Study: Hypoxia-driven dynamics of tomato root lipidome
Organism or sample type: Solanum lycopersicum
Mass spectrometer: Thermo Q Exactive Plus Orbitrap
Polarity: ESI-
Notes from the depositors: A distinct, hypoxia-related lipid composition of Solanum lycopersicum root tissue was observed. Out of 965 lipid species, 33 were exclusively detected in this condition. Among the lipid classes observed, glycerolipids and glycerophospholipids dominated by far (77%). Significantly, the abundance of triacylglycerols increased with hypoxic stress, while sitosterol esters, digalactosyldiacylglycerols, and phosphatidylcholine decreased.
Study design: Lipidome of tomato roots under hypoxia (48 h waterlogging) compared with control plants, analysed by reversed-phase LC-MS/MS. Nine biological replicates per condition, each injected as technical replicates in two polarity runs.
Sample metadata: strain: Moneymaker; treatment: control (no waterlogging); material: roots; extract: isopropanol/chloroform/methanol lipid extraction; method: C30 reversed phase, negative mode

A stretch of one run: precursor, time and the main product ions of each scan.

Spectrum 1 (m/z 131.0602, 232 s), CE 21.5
- 66.9021/15
- 85.0644/59
- 87.0436/100
- 90.8831/16
- 99.9243/137
- 113.9249/386
- 131.0603/999

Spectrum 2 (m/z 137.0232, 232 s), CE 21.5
- 93.0331/932
- 108.0202/53
- 137.0233/999

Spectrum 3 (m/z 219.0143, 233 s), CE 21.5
- 219.0564/8
- 219.1305/6
- 219.1399/5
- 219.1749/999
- 219.2104/5
- 219.2191/7

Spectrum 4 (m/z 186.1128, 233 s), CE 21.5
- 125.0959/657
- 142.0948/33
- 142.8971/61
- 158.8920/100
- 186.1127/999

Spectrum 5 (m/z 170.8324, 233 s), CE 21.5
- 51.9661/34
- 81.0343/33
- 90.9842/32
- 100.9482/28
- 109.0652/44
- 115.9187/40
- 126.0991/36
- 127.0751/449
- 127.1116/67
- 153.0908/45
- 170.8324/999

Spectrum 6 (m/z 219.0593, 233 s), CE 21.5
- 219.0600/11
- 219.1305/7
- 219.1749/999
- 219.2104/6
- 219.2190/7

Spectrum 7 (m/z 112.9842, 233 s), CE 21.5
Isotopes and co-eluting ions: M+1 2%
- 68.9942/999
- 112.9843/96

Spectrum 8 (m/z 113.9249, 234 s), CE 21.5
- 53.9473/8
- 68.9943/226
- 69.9976/213
- 97.9298/119
- 113.9249/999

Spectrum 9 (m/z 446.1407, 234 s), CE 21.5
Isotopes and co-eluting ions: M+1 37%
- 53.0023/78
- 61.9164/63
- 70.0512/737
- 98.9215/73
- 99.9243/815
- 100.9322/206
- 115.9193/558
- 144.9221/441
- 163.0326/85
- 199.8507/96
- 227.9369/90
- 247.9646/92
- 358.1364/74
- 401.1414/999
- 437.9562/76

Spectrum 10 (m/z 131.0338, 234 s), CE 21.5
- 71.0310/167
- 71.0352/93
- 85.0644/129
- 87.0437/193
- 99.9243/426
- 113.0231/58
- 113.9249/999
- 131.0338/143

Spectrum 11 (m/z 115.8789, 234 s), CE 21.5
- 99.9243/999

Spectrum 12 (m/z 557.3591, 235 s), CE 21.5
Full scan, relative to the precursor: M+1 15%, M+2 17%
- 61.9300/55
- 112.9843/75
- 163.0327/40
- 219.0601/133
- 233.0685/41
- 270.3074/37
- 288.2924/735
- 375.2413/41
- 511.3159/84
- 557.3585/999

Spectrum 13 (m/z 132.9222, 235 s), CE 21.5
- 100.9321/83
- 115.9194/999
- 116.9196/41
- 132.9223/202

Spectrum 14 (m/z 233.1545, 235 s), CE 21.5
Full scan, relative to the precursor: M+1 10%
- 71.0689/27
- 83.0487/10
- 97.0641/5
- 129.0182/6
- 159.0659/11
- 176.9414/5
- 233.1544/999

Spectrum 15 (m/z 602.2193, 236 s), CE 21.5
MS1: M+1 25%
- 68.9941/126
- 82.9348/38
- 91.0314/38
- 112.9842/999
- 118.1526/36
- 130.0444/33
- 150.0008/915
- 163.0324/91
- 324.7823/32
- 386.8034/35

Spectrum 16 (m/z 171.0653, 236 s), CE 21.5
- 59.0121/79
- 97.9297/67
- 109.0647/90
- 111.0803/96
- 127.0751/999
- 127.1118/119
- 171.0654/248

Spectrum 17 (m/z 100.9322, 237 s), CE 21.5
- 99.9243/301
- 100.9246/290
- 100.9321/999
- 100.9642/7

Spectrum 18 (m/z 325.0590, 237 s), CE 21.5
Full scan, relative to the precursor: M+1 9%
- 72.0228/17
- 162.0248/245
- 163.0320/157
- 250.2177/16
- 307.2211/36
- 325.0587/999

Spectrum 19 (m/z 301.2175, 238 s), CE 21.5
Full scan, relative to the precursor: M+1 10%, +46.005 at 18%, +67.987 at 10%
- 70.9662/19
- 90.9791/19
- 113.9248/19
- 133.8600/25
- 163.0330/20
- 237.8850/21
- 244.9500/20
- 246.2384/21
- 301.2170/999

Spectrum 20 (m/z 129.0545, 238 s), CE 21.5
- 54.0683/209
- 57.0891/292
- 84.9370/329
- 84.9835/369
- 85.0280/555
- 99.9244/999
- 129.0546/266

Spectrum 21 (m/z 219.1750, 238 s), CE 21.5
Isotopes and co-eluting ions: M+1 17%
- 70.9175/5
- 219.1750/999

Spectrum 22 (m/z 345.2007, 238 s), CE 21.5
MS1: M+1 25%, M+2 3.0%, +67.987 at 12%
- 131.0597/10
- 147.0552/65
- 162.0245/61
- 163.0325/495
- 283.2173/27
- 299.2015/18
- 317.2055/253
- 345.2007/999

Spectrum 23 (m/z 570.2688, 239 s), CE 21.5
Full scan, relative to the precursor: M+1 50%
- 64.0858/28
- 68.9624/673
- 109.8597/24
- 197.2401/25
- 232.0435/999
- 453.7022/25
- 483.7522/28
- 506.8690/29

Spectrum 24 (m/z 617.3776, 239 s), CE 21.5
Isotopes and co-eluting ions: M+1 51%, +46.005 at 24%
- 163.0325/999
- 617.3711/56

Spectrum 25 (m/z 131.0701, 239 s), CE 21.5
- 85.0644/184
- 87.0436/324
- 99.9243/559
- 113.1240/47
- 113.9250/999

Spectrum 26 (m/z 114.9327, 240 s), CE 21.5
- 68.9942/116
- 97.9298/82
- 99.9243/948
- 114.9327/999

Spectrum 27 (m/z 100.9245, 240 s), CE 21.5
- 99.9243/355
- 100.9019/6
- 100.9246/357
- 100.9321/999
- 100.9659/7
- 101.0227/6

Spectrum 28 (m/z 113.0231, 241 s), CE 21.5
- 68.9942/999

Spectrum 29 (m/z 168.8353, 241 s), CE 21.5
- 71.0488/61
- 97.0648/47
- 125.0596/94
- 125.0959/999
- 168.8354/874

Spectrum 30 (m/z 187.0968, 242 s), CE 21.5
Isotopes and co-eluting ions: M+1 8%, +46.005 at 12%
- 57.9278/13
- 59.0122/14
- 62.9801/12
- 69.0636/117
- 69.0678/202
- 71.0459/13
- 86.1132/13
- 97.9302/21
- 98.9376/17
- 99.9240/17
- 113.9250/45
- 115.9194/15
- 116.9269/23
- 125.0959/404
- 126.0991/31
- 142.8973/45
- 143.8978/43
- 158.8918/66
- 159.8932/70
- 169.0855/21
- 187.0969/999

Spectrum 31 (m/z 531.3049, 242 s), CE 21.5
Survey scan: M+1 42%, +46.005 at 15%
- 163.0325/999
- 531.3116/199

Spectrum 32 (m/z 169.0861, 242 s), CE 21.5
- 64.0464/41
- 71.0486/105
- 91.1086/41
- 97.0641/80
- 123.0799/72
- 125.0594/124
- 125.0959/999
- 134.8936/98
- 169.0862/453

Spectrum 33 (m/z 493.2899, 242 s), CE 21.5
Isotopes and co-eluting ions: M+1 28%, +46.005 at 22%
- 69.0548/54
- 69.0590/176
- 163.0325/999
- 165.0279/21
- 493.2902/76

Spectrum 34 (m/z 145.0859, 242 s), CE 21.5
- 83.0487/29
- 99.9243/70
- 100.9322/753
- 101.0593/28
- 101.9323/87
- 115.9194/999
- 116.9194/118
- 116.9272/44

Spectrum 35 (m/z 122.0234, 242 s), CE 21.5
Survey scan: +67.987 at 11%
- 94.0285/359
- 122.0235/999

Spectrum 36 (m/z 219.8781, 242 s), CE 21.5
- 159.8932/784
- 187.8883/999

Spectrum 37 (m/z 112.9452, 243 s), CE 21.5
- 68.9943/999

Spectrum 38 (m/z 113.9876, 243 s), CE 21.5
- 68.9942/999
- 69.9976/779
- 91.9876/27
- 97.9298/442
- 108.1405/28
- 113.9875/170

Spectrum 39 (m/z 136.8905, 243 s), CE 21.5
- 69.9346/10
- 93.0331/205
- 136.8905/999

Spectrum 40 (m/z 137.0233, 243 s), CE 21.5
- 93.0331/999
- 99.9242/60
- 108.0195/62
- 137.0233/887
